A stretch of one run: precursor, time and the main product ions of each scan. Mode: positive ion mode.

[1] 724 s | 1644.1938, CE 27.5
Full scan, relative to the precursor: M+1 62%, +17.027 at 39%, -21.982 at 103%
30-100%	146.9822	220.4160	314.2451	631.5457	675.5394

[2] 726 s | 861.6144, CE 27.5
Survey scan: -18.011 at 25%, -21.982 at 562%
30-100%	184.0740
10-30%	86.0967	146.9825	678.5480
0-10%	87.1003	91.9475	91.9533	677.5463	802.5376

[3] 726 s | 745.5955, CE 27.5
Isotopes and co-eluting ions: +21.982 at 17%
30-100%	184.0740
0-10%	86.0965	91.9490	185.0777

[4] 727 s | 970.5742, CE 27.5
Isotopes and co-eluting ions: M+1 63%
30-100%	86.0967	91.9528	146.9824	651.5339	775.5213
10-30%	73.0506	79.1133	278.2355	304.2249	304.9322	310.2825	341.3035	629.5513	834.5969

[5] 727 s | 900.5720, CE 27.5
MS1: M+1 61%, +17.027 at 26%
30-100%	91.9495	146.9826	649.5189	773.5095
10-30%	86.0967	125.8766	185.1524	362.3106	832.5795

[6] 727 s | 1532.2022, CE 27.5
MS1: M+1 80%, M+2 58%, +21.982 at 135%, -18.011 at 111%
30-100%	184.0741
10-30%	381.6024
0-10%	115.9944	122.3201	128.3828	133.9151	540.3475

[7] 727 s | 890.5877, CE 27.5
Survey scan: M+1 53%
30-100%	86.0971	91.9519	146.9821	639.5305	763.5205
10-30%	127.1649	136.9318	194.8343	361.8259	438.7970	521.4937	625.5160

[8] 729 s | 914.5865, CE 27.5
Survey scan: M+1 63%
30-100%	86.0968	91.9502	146.9824	663.5363
10-30%	184.0739	787.5284	846.6032
0-10%	208.8625	309.2791	355.3223	489.2435	615.8852	641.5495	787.4036

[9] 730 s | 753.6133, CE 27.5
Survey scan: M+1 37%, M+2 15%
30-100%	184.0739
0-10%	86.0968	91.9489	108.0415	139.8889	284.7484	546.1516	625.0312	641.2434

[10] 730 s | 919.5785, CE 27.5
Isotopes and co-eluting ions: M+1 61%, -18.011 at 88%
30-100%	91.9508	146.9822	651.5360
10-30%	86.0968	93.9408	118.9870	200.1278	412.2671	491.2350	629.5493	775.5245

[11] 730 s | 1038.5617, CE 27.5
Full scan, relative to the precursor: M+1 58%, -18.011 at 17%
30-100%	91.9507	146.9823	651.5400	775.5260	834.5948
10-30%	114.9905	183.8919	302.9361	574.8818	633.5632	708.5952	955.1118

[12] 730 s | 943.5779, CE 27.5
30-100%	91.9490	91.9552	524.9817	675.5305	703.1569
10-30%	160.8754	290.2412	308.0800	320.0898	548.7042	549.2633	567.3398	653.1284	783.2488

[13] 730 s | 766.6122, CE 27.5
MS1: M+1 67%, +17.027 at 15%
30-100%	184.0740
10-30%	91.9534
0-10%	86.0972	117.0710	134.0535	146.9829	173.0601	270.2302	488.4908	512.9922	534.4405	707.4996

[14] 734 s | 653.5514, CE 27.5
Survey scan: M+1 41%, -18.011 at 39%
30-100%	57.0703	67.0545	71.0858	81.0701	85.1014	91.0545	91.9517	93.0703	95.0859	97.1014	105.0701	109.1013	119.0858	653.5564

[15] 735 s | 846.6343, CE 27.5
30-100%	86.0967	146.9822	184.0739	663.5350
10-30%	355.3211	641.5530	787.5292
0-10%	91.9507	489.2364

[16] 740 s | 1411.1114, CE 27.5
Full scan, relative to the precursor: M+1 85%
30-100%	146.9822	563.5385	585.5204	709.5160
10-30%	177.0319	226.0054	501.2052	749.1943	768.5912	1234.9301	1303.9064
0-10%	109.0026

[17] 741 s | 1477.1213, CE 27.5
30-100%	146.9821	651.5316	1143.1544
10-30%	252.2518	629.5580

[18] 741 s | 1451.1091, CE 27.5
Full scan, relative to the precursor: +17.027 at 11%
30-100%	146.9823	603.5394	625.5146	749.5010	808.5874

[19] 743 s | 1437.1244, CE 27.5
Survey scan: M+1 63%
30-100%	141.0695	146.9830	226.8364	231.8793	329.1442	465.6888	473.0483	526.4540	675.9060	683.0777	735.5292	804.2338	843.6959	1230.7551

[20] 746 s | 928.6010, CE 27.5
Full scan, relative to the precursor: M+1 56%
30-100%	146.9822	677.5504	801.5427
10-30%	86.0967	655.5700	860.6111
0-10%	89.0602	91.9534	517.2734	655.6635

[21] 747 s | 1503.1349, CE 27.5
30-100%	144.0655	146.9823	186.0766	204.0875	205.0907	264.2693	265.2720	677.5512	801.5483
10-30%	126.0554	138.0556	206.0921	290.0873	860.6093

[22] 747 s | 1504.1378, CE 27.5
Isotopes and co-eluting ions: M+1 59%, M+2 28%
30-100%	146.9822	204.0869	677.5481	678.5540	1197.8057
10-30%	186.0766	205.0899	265.2726	598.7969	655.5641	801.5381	802.5439	860.6050	861.6130

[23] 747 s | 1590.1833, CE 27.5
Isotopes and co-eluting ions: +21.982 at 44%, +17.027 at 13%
30-100%	184.0739
0-10%	348.3668	363.0114	407.9834	627.6595	640.0471	737.1622	1197.7979

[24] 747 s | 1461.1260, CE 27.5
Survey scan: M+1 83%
30-100%	635.5365	759.5279
10-30%	146.9824	800.2836	1355.3340

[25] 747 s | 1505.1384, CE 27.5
30-100%	1197.7999
0-10%	133.0899	994.7198	1460.9011

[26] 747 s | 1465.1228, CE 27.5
30-100%	146.9820	204.0876	264.2689	639.5361
10-30%	126.0551	138.0553	144.0661	186.0765	282.2806	488.9507	617.5482	763.5215	822.5947	961.6769

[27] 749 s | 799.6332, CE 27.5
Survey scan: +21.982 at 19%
30-100%	184.0739
10-30%	185.0774	186.0782
0-10%	86.0967

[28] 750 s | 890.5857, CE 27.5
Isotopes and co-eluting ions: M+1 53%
30-100%	86.0966	146.9820	184.0738	639.5341
10-30%	91.9495	617.5470	763.5229	822.5970
0-10%	322.8579	353.0175	465.2436	538.0192	552.2256	770.4998

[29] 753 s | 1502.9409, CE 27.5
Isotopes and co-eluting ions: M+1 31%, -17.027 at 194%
30-100%	186.0763	204.0869	264.2694
10-30%	126.0557	138.0555	144.0660	205.0907	265.2721	677.5410
0-10%	147.3230

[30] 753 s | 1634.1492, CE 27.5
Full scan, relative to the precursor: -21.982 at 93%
30-100%	184.0740	677.5552	678.5592
10-30%	146.9821	162.0183	164.8376	186.3739	225.8343	570.9059	731.9886	1500.0542
0-10%	118.2037	120.0374	138.0185

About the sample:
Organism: Mus musculus
Mass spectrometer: Thermo Q Exactive Orbitrap
Treatment: vehicle
Material: blood plasma
Medium: high-fat diet
This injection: diet: HFD
Title: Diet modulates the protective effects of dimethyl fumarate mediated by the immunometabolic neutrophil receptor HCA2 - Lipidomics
